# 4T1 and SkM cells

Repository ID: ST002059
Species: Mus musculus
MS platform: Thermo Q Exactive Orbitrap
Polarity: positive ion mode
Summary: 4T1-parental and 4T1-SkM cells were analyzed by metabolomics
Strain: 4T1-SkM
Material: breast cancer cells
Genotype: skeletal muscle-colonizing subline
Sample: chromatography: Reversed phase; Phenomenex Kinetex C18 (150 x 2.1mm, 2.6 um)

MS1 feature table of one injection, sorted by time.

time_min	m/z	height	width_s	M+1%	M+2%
3.23	153.090	2.1e3	5	-	-
3.24	256.263	6.8e3	3	-	-
3.24	206.886	3.4e3	7	-	-
3.24	159.028	2.1e3	5	-	-
3.25	90.507	5.6e3	8	-	-
3.25	256.152	2.3e3	12	-	-
3.25	336.301	2.1e3	15	-	-
3.26	100.063	3.9e4	3	-	-
3.26	85.040	3.1e4	3	-	-
3.26	284.295	1.3e4	3	-	-
3.26	106.039	2.2e3	4	-	-
3.27	144.982	2.9e5	22	-	-
3.27	74.096	2.4e5	22	5	-
3.27	310.310	4.4e4	3	23	-
3.27	122.924	2.1e4	4	-	-
3.27	258.899	9.1e3	3	-	-
3.27	103.955	8.1e3	5	-	-
3.27	274.873	7.3e3	3	-	-
3.27	156.042	7.1e3	3	-	-
3.27	282.279	6.3e3	3	-	-
3.27	226.952	4.9e3	3	-	-
3.27	147.984	4.6e3	9	-	-
3.27	382.316	3.9e3	8	-	-
3.27	264.844	3.4e3	10	-	-
3.27	410.848	2.7e3	17	-	-
3.27	273.167	2.6e3	11	-	-
3.27	462.861	2.5e3	4	-	-
3.27	147.977	2.4e3	7	-	-
3.27	426.822	1.9e3	12	-	-
3.28	84.057	1.6e4	9	-	-
3.28	167.154	8.9e3	18	-	-
3.28	102.128	8.6e3	21	-	-
3.28	91.006	8.0e3	2	-	-
3.28	124.923	3.6e3	4	-	-
3.28	179.064	3.3e3	15	-	-
3.28	139.123	3.1e3	14	-	-
3.28	145.979	2.5e3	9	-	-
3.28	224.992	2.4e3	6	-	-
3.28	814.686	2.3e3	9	-	-
3.28	110.522	2.2e3	9	-	-
3.28	276.871	1.9e3	5	-	-
3.28	130.065	1.9e3	8	-	-
3.29	171.094	2.4e3	3	-	-
3.29	85.076	2.2e3	12	-	-
3.29	377.326	1.9e3	10	-	-
3.30	335.298	1.6e4	16	-	-
3.32	172.103	5.0e3	35	-	-
3.32	286.906	2.1e3	7	-	-
3.32	85.040	3.4e4	2	-	-
3.32	100.063	3.2e4	3	-	-
3.32	91.006	1.0e4	4	-	-
3.32	99.055	1.0e4	6	-	-
3.33	186.185	2.6e3	19	-	-
3.34	342.337	5.2e3	4	-	-
3.34	118.123	5.2e3	3	-	-
3.34	364.357	2.1e3	5	-	-
3.34	172.956	2.0e3	4	-	-
3.34	205.017	2.0e3	10	-	-
3.36	336.326	9.3e3	3	-	-
3.36	436.399	5.5e3	2	-	-
3.36	124.039	1.9e3	9	-	-
3.37	419.373	1.6e4	3	30	-
3.37	441.355	6.7e3	3	-	-
3.37	207.124	2.1e3	19	-	-
3.37	138.066	3.1e3	3	-	-
3.37	68.050	2.9e3	3	-	-
3.37	333.203	2.1e3	3	-	-
3.37	127.123	2.0e3	13	-	-
3.38	91.006	7.9e3	3	-	-
3.38	273.167	2.1e3	9	-	-
3.38	644.590	2.0e3	4	-	-
3.40	86.096	2.0e4	4	-	-
3.40	179.093	1.9e4	2	-	-
3.40	84.057	1.5e4	4	-	-
3.40	112.063	7.9e3	5	-	-
3.40	86.060	5.6e3	55	-	-
3.40	91.505	3.8e3	9	-	-
3.40	112.519	3.1e3	7	-	-
3.41	90.977	2.3e4	3	-	-
3.41	132.003	6.5e3	3	-	-
3.42	79.990	1.6e4	5	-	-
3.42	103.075	4.4e3	6	-	-
3.42	112.087	3.3e3	5	-	-
3.42	232.896	2.7e3	11	-	-
3.43	288.253	3.2e3	15	-	-
3.43	377.212	2.3e3	6	-	-
3.43	708.511	2.3e4	2	45	-
3.43	375.185	9.8e3	2	-	-
3.43	736.543	9.7e3	2	-	-
3.43	443.334	5.0e3	2	-	-
3.43	176.143	4.3e3	8	-	-
3.43	466.410	4.1e3	2	-	-
3.43	554.462	4.0e3	2	-	-
3.43	510.436	3.7e3	2	-	-
3.43	393.206	3.4e3	4	-	-
3.43	496.420	2.7e3	10	-	-
3.43	438.379	2.6e3	3	-	-
3.43	335.198	2.1e3	5	-	-
3.43	482.405	2.1e3	8	-	-
3.44	436.342	1.6e4	2	-	-
